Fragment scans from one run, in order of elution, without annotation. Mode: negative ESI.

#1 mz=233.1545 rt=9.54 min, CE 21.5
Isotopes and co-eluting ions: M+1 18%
- above 50% of base peak: 233.1542
- below 4%: 97.0644 140.0091 188.9420

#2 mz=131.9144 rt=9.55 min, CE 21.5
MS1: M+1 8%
- above 50% of base peak: 115.9194
- 4-15%: 99.9243 100.9321

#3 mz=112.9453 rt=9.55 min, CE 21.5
- above 50% of base peak: 68.9942

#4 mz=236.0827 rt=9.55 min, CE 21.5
- above 50% of base peak: 176.0243 178.0406
- 15-50%: 91.9302 103.9190 107.9249 112.9843 174.0087 236.0850
- 4-15%: 87.9234 197.1250

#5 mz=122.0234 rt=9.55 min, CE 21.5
- above 50% of base peak: 122.0235
- 15-50%: 94.0285
- 4-15%: 95.0131

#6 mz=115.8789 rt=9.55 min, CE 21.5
- above 50% of base peak: 99.9243
- 4-15%: 70.3017 115.8785

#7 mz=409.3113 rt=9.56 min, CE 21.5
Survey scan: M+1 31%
- above 50% of base peak: 409.3112
- below 4%: 69.8846

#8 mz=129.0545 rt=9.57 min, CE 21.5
- above 50% of base peak: 85.0281 99.9243
- 15-50%: 61.0565 84.9838 100.9242 101.0232 129.0545

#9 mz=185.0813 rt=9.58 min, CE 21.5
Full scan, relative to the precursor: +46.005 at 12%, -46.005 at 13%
- above 50% of base peak: 140.8987 141.0910 156.8938 185.0814
- 15-50%: 125.0959
- 4-15%: 97.9134 123.0801 138.8895 139.8885 140.8654

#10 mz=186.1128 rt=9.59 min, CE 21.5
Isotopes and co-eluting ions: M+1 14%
- above 50% of base peak: 125.0959 186.1127
- 4-15%: 127.8879 142.8971 158.8920
- below 4%: 59.0122 139.8883 141.9035

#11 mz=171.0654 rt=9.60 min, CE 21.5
- above 50% of base peak: 127.0751
- 15-50%: 171.0655
- 4-15%: 71.8757 84.9413 127.1114 153.0914

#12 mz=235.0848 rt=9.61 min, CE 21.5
- above 50% of base peak: 90.9320 145.0157 146.9585
- 15-50%: 83.1181 173.0112 178.0405 187.1609 202.9374

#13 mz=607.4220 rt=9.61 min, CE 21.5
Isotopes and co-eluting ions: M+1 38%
- above 50% of base peak: 69.4623
- 15-50%: 69.4582
- 4-15%: 73.4952 192.9439 256.9130 277.2804 292.5597

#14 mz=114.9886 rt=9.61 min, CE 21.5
- above 50% of base peak: 99.9243
- 15-50%: 68.9942
- 4-15%: 97.9299

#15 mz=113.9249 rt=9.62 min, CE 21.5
- above 50% of base peak: 113.9249
- 15-50%: 68.9943 69.9976
- 4-15%: 70.9623 97.9299

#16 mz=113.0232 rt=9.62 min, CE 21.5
- above 50% of base peak: 68.9943

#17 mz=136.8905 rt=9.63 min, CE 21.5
- above 50% of base peak: 136.8905
- 4-15%: 70.9264 93.0331
- below 4%: 87.1068

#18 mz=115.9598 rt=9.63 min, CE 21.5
- above 50% of base peak: 99.9243
- 4-15%: 70.9603 100.9243 115.9603

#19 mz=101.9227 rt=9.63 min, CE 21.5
- above 50% of base peak: 99.9244 101.9227

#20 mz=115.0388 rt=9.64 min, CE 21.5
- above 50% of base peak: 99.9244
- 15-50%: 68.9942
- 4-15%: 71.0711 97.9299

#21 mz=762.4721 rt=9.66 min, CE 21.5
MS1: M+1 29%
- above 50% of base peak: 277.2174 762.4736

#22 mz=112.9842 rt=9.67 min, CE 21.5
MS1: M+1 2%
- above 50% of base peak: 68.9942
- 4-15%: 112.9842

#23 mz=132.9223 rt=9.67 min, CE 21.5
- above 50% of base peak: 115.9194
- 15-50%: 132.9222
- 4-15%: 100.9321 116.9195

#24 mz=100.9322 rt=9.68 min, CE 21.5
- above 50% of base peak: 100.9322
- below 4%: 83.9294

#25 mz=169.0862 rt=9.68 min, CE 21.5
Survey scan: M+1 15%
- above 50% of base peak: 125.0959
- 15-50%: 169.0862
- 4-15%: 71.0487 97.0642 125.0595

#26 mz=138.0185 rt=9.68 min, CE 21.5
- above 50% of base peak: 138.0184
- 4-15%: 108.0201
- below 4%: 66.0986 109.8798 111.0074

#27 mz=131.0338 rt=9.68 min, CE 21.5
- above 50% of base peak: 113.9249
- 15-50%: 70.8942 85.0644 87.0437 99.9243 131.0333
- 4-15%: 53.9113 98.9376 113.0237

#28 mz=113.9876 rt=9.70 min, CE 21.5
- above 50% of base peak: 68.9943 69.9976
- 15-50%: 97.9299 113.9876

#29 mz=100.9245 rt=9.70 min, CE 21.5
- above 50% of base peak: 100.9246
- below 4%: 83.9293

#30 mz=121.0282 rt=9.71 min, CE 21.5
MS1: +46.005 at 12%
- above 50% of base peak: 121.0282
- 4-15%: 94.0285
- below 4%: 66.9873 93.0330 100.9914

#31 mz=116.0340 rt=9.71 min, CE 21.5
- above 50% of base peak: 99.9243

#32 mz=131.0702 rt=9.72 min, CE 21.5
- above 50% of base peak: 113.9250
- 15-50%: 85.0643 87.0437 99.9246 131.0700
- 4-15%: 98.9377 113.0230

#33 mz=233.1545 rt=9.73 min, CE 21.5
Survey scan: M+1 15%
- above 50% of base peak: 233.1542
- below 4%: 83.0484 97.0641 159.0652 188.9404 200.9407

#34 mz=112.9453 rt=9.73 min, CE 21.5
- above 50% of base peak: 68.9943

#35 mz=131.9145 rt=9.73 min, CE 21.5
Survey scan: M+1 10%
- above 50% of base peak: 115.9194
- 4-15%: 99.9243 100.9321

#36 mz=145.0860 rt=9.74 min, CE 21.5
- above 50% of base peak: 115.9194
- 15-50%: 100.9322
- 4-15%: 99.9244 101.9325 116.9195 116.9273

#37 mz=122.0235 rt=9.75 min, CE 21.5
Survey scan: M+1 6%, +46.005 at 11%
- above 50% of base peak: 122.0235
- 15-50%: 70.1740 94.0282
- 4-15%: 55.7905 83.8393 98.5649
- below 4%: 63.6035 97.2658

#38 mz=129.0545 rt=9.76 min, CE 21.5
- above 50% of base peak: 85.0279 99.9243
- 15-50%: 60.8880 85.0234 97.8887 101.0223 118.1112 129.0546

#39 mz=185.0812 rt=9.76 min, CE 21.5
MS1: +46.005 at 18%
- above 50% of base peak: 140.8988 141.0910 156.8937 185.0815
- 15-50%: 125.0960
- 4-15%: 123.0802 138.8897 163.8553

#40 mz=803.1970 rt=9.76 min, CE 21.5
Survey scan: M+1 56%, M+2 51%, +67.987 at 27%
- above 50% of base peak: 165.0399 223.0279 239.0595
- 15-50%: 70.0477 91.0206
- 4-15%: 149.0087

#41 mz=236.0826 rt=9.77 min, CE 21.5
- above 50% of base peak: 176.0244 178.0404
- 15-50%: 91.9301 103.9189 107.9251 174.0087 236.0843
- 4-15%: 112.9843 196.0074 204.9397

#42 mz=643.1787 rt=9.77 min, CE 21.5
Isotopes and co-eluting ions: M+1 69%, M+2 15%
- above 50% of base peak: 115.9194 158.9745
- 15-50%: 100.9322
- 4-15%: 109.9177 112.9843 170.1946 294.7191 304.0072 327.3413

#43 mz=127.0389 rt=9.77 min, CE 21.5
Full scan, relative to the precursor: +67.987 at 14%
- above 50% of base peak: 71.0720 83.0487
- 15-50%: 68.0842 71.0657 71.0758 71.0791 127.0389

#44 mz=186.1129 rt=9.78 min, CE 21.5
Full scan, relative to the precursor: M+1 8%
- above 50% of base peak: 125.0959 186.1127
- 4-15%: 71.0147 71.0187 139.8882 141.9034 142.8969 158.8925
- below 4%: 142.0948 169.0862

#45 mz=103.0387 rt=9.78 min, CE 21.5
- above 50% of base peak: 57.0331 103.0386
- 15-50%: 99.9244 100.9246
- 4-15%: 59.0487

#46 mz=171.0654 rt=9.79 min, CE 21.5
- above 50% of base peak: 127.0751
- 15-50%: 171.0656
- 4-15%: 55.0547 59.0124 62.0316 102.8807 109.0645 138.0940

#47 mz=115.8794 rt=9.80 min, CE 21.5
- above 50% of base peak: 99.9243
- 15-50%: 70.1903

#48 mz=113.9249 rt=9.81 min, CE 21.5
- above 50% of base peak: 68.9943 113.9249
- 15-50%: 69.9976
- 4-15%: 97.9299
- below 4%: 70.9603 70.9644

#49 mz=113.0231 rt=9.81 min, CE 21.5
- above 50% of base peak: 68.9943

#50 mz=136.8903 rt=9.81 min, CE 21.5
- above 50% of base peak: 136.8905
- 15-50%: 70.0793 93.0331
- below 4%: 52.9980

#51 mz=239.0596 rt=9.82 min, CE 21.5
- above 50% of base peak: 195.1383 223.0280
- 4-15%: 59.8972 112.9836 154.0627 156.0964 169.1752 233.2481

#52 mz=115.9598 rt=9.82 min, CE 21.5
- above 50% of base peak: 99.9243
- 4-15%: 70.5724 115.9613

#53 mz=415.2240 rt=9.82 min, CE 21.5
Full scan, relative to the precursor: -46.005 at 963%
- above 50% of base peak: 71.9678 133.1075 148.0815 235.2586 238.2107 302.3010

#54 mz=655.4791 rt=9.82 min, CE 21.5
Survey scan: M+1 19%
- above 50% of base peak: 125.0959 389.2175 655.4822
- 15-50%: 111.0802 145.0863 283.2658 513.3758 527.3962 623.2460

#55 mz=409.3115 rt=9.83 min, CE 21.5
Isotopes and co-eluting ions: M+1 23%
- above 50% of base peak: 409.3116
- 4-15%: 71.0702 71.0750 71.0782 152.9955
- below 4%: 75.0789 95.9411 146.9220 172.8275 238.1537

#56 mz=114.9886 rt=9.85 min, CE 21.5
- above 50% of base peak: 99.9244
- 15-50%: 68.9943
- 4-15%: 71.0427 97.9299

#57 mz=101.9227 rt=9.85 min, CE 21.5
- above 50% of base peak: 99.9244 101.9226
- 15-50%: 70.0551

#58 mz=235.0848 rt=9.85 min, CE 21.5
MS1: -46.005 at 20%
- above 50% of base peak: 71.0709 71.0749 145.0157
- 15-50%: 90.9322 102.9321 103.9188 106.9268 146.9584 161.1352 173.0111

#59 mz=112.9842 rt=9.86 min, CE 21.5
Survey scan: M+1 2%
- above 50% of base peak: 68.9942
- 4-15%: 112.9843

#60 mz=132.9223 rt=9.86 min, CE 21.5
- above 50% of base peak: 115.9194
- 15-50%: 132.9222
- 4-15%: 100.9322

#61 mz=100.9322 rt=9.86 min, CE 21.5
- above 50% of base peak: 100.9322
- 15-50%: 99.9244 100.9247
- below 4%: 100.9031 100.9647

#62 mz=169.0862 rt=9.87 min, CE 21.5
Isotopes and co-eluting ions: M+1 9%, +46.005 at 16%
- above 50% of base peak: 125.0959
- 15-50%: 169.0859
- 4-15%: 71.0487 97.0641 123.0802 125.0597

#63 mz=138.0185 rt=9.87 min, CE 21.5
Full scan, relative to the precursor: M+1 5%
- above 50% of base peak: 138.0185
- 4-15%: 108.0203

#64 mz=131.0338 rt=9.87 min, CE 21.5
- above 50% of base peak: 69.9437 113.9250
- 15-50%: 85.0644 87.0438 99.9242 131.0337
- 4-15%: 59.0122 98.9376

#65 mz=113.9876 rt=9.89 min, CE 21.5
- above 50% of base peak: 68.9942 69.9976
- 15-50%: 97.9298 113.9877

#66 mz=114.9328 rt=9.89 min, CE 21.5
- above 50% of base peak: 99.9243 114.9327
- 15-50%: 68.9942
- 4-15%: 71.0675 97.9300

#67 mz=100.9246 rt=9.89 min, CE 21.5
- above 50% of base peak: 100.9246
- below 4%: 83.9294

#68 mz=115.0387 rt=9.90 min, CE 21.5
- above 50% of base peak: 99.9244
- 15-50%: 68.9942
- 4-15%: 70.9267 97.9300

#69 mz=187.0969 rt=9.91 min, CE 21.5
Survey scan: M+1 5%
- above 50% of base peak: 187.0969
- 15-50%: 125.0959
- 4-15%: 70.0689 70.0733 142.8971 143.8976 158.8920 159.8927
- below 4%: 126.0993 169.0852

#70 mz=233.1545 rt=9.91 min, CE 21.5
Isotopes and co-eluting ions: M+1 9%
- above 50% of base peak: 233.1542
- below 4%: 97.0645 159.0649 188.9418

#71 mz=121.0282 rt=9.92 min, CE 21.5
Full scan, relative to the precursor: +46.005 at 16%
- above 50% of base peak: 121.0282
- 4-15%: 70.4872 94.0283
- below 4%: 66.5413 85.7180 103.3060 107.4660

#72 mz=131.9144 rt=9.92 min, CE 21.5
- above 50% of base peak: 115.9194
- 4-15%: 99.9244 100.9321

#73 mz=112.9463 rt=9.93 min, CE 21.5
- above 50% of base peak: 68.9943

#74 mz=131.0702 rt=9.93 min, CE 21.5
- above 50% of base peak: 113.9248
- 15-50%: 87.0436 99.9245 131.0701
- 4-15%: 85.0642 98.9376 113.0230

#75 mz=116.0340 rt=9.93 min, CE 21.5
- above 50% of base peak: 99.9243
- 4-15%: 100.9244

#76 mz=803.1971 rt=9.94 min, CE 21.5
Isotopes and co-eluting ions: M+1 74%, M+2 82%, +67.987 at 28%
- above 50% of base peak: 165.0398 223.0279 239.0594
- 15-50%: 91.0205

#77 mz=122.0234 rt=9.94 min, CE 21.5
- above 50% of base peak: 122.0235
- 15-50%: 94.0283
- 4-15%: 77.9486 78.9850 95.0134

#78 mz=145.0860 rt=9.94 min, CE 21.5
- above 50% of base peak: 100.9322 115.9194
- 4-15%: 99.9244 101.9322 116.9193 116.9271

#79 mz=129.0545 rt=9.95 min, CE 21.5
- above 50% of base peak: 85.0281 99.9243 129.0546
- 15-50%: 94.9069 98.9917

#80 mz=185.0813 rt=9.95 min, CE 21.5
- above 50% of base peak: 141.0910 156.8938 185.0814
- 15-50%: 125.0960 140.8987
- 4-15%: 123.0803 131.8685 138.8891 141.9039 146.8696

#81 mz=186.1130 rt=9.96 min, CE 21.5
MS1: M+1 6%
- above 50% of base peak: 125.0959 186.1128
- 4-15%: 139.8887 141.9041 142.8965 158.8920
- below 4%: 127.8884 142.0940

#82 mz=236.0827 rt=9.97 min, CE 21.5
- above 50% of base peak: 176.0237 178.0400
- 15-50%: 91.9302 103.9188 174.0093 236.0826
- 4-15%: 68.0875 203.9410

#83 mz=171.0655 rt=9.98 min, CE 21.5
- above 50% of base peak: 127.0751
- 15-50%: 70.9120 127.1117 171.0660
- 4-15%: 52.8935 101.8597

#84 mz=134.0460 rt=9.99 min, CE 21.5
- above 50% of base peak: 116.9195
- 15-50%: 134.0460
- 4-15%: 71.0688 71.0735 71.0768 101.9324 117.9171

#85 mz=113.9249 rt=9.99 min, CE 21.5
- above 50% of base peak: 113.9249
- 15-50%: 68.9943 69.9976
- 4-15%: 97.9299

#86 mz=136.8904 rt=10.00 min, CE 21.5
- above 50% of base peak: 136.8905
- 4-15%: 70.9279 93.0332
- below 4%: 52.0315 66.8824 93.0446 119.9788

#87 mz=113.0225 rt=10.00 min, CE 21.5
- above 50% of base peak: 68.9943

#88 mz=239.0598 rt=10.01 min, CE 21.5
- above 50% of base peak: 195.1386 223.0281
- 15-50%: 71.0688 71.0738 71.0770 112.9844
- 4-15%: 111.1525 138.1420

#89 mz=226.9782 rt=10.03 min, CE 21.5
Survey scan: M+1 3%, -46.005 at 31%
- above 50% of base peak: 112.9843
- 4-15%: 68.9941

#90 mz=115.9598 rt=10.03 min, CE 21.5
- above 50% of base peak: 99.9244
- 4-15%: 115.9567

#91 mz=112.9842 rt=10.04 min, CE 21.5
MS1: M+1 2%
- above 50% of base peak: 68.9943
- 4-15%: 112.9842

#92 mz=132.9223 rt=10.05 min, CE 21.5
- above 50% of base peak: 115.9194
- 15-50%: 132.9222
- 4-15%: 100.9322 116.9196

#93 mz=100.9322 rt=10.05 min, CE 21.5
- above 50% of base peak: 100.9322
- below 4%: 83.9292

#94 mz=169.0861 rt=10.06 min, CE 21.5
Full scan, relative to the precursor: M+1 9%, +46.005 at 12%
- above 50% of base peak: 125.0959
- 15-50%: 169.0861
- 4-15%: 71.0487 97.0644 123.0805 125.0596

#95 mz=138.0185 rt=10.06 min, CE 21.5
- above 50% of base peak: 138.0184
- 4-15%: 94.0283 108.0202 111.0071

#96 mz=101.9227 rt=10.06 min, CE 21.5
- above 50% of base peak: 99.9243 101.9226

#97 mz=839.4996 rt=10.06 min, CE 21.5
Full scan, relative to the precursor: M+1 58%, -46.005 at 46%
- above 50% of base peak: 839.4984
- below 4%: 71.0694 71.0740 71.0772 75.1085 163.1508 281.1265 300.9554 369.3944 632.9968

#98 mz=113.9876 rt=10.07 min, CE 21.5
- above 50% of base peak: 68.9943 69.9976
- 15-50%: 97.9297 113.9877

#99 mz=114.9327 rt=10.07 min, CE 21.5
- above 50% of base peak: 99.9244 114.9328
- 15-50%: 68.9942
- 4-15%: 97.9300

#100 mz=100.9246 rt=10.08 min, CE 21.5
- above 50% of base peak: 100.9246
- below 4%: 83.9296

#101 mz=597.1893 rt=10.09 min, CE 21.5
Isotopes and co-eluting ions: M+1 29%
- above 50% of base peak: 158.9745
- 15-50%: 100.9322 112.9844 115.9195
- 4-15%: 580.5862

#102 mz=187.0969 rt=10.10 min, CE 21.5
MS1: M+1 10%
- above 50% of base peak: 187.0970
- 15-50%: 125.0959
- 4-15%: 70.0691 70.0734 142.8969 143.8976 158.8916 159.8928
- below 4%: 99.9245 115.9190

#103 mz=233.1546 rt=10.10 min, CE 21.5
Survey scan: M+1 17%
- above 50% of base peak: 233.1542
- below 4%: 127.0485 159.0650 188.9419 201.9400

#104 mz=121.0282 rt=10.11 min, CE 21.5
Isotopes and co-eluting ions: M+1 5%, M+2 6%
- above 50% of base peak: 121.0282
- 4-15%: 70.7048 70.7088 94.0284
- below 4%: 53.6936

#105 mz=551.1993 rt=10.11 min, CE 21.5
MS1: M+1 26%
- above 50% of base peak: 112.9842
- 4-15%: 68.9943 353.3430 354.3444

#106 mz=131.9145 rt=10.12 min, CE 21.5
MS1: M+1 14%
- above 50% of base peak: 115.9194
- 4-15%: 99.9243 100.9324

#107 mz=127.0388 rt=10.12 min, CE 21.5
- above 50% of base peak: 71.0728 71.0763 83.0487 127.0384
- 15-50%: 69.0452 71.0669

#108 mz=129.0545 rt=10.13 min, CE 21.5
- above 50% of base peak: 85.0281 99.9243 129.0544
- 15-50%: 84.9836 101.0228 117.1387

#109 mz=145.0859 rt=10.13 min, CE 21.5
- above 50% of base peak: 115.9194
- 15-50%: 100.9322
- 4-15%: 83.0488 99.9245 101.0592 116.9196 116.9274 145.0858

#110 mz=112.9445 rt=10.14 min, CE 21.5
- above 50% of base peak: 68.9943

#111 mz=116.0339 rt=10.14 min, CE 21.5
- above 50% of base peak: 99.9244
- 4-15%: 73.0279 98.0235 100.9247

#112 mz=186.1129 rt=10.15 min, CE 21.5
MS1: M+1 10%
- above 50% of base peak: 125.0959 186.1127
- 4-15%: 158.8921
- below 4%: 142.8970

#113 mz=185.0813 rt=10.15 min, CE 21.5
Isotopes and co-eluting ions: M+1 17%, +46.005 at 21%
- above 50% of base peak: 141.0909 156.8939 185.0813
- 15-50%: 125.0958 140.8986
- 4-15%: 68.8921 75.0782 79.0010 123.0800 167.0708

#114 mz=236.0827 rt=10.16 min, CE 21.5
- above 50% of base peak: 176.0244 178.0404
- 15-50%: 91.9298 103.9188 174.0075 236.0838
- 4-15%: 54.0737 116.8612 134.8674

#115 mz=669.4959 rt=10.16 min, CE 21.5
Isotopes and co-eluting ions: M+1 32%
- above 50% of base peak: 125.0958 403.2332 527.3969 669.4996
- 15-50%: 71.0727 71.0764 187.0969 243.1229 283.2647
- 4-15%: 159.1014

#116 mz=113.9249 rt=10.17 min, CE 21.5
- above 50% of base peak: 68.9943 69.9976 113.9250
- 4-15%: 70.9604 97.9298

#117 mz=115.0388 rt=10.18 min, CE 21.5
- above 50% of base peak: 99.9244
- 15-50%: 68.9943
- 4-15%: 97.9296 115.0389

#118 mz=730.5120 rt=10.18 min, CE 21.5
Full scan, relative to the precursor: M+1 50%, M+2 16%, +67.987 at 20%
- above 50% of base peak: 684.5051
- 15-50%: 70.0251 89.0230 504.4428
- 4-15%: 59.0123 119.0332 294.2144 479.3707 522.4451 730.5152

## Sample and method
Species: Solanum lycopersicum
Instrument: Thermo Q Exactive Plus Orbitrap
Study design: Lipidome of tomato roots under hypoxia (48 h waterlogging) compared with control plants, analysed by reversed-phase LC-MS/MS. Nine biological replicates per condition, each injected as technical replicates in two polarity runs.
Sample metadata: extract: isopropanol/chloroform/methanol lipid extraction; strain: Moneymaker; method: C30 reversed phase, negative mode; treatment: control (no waterlogging); material: roots
Dataset: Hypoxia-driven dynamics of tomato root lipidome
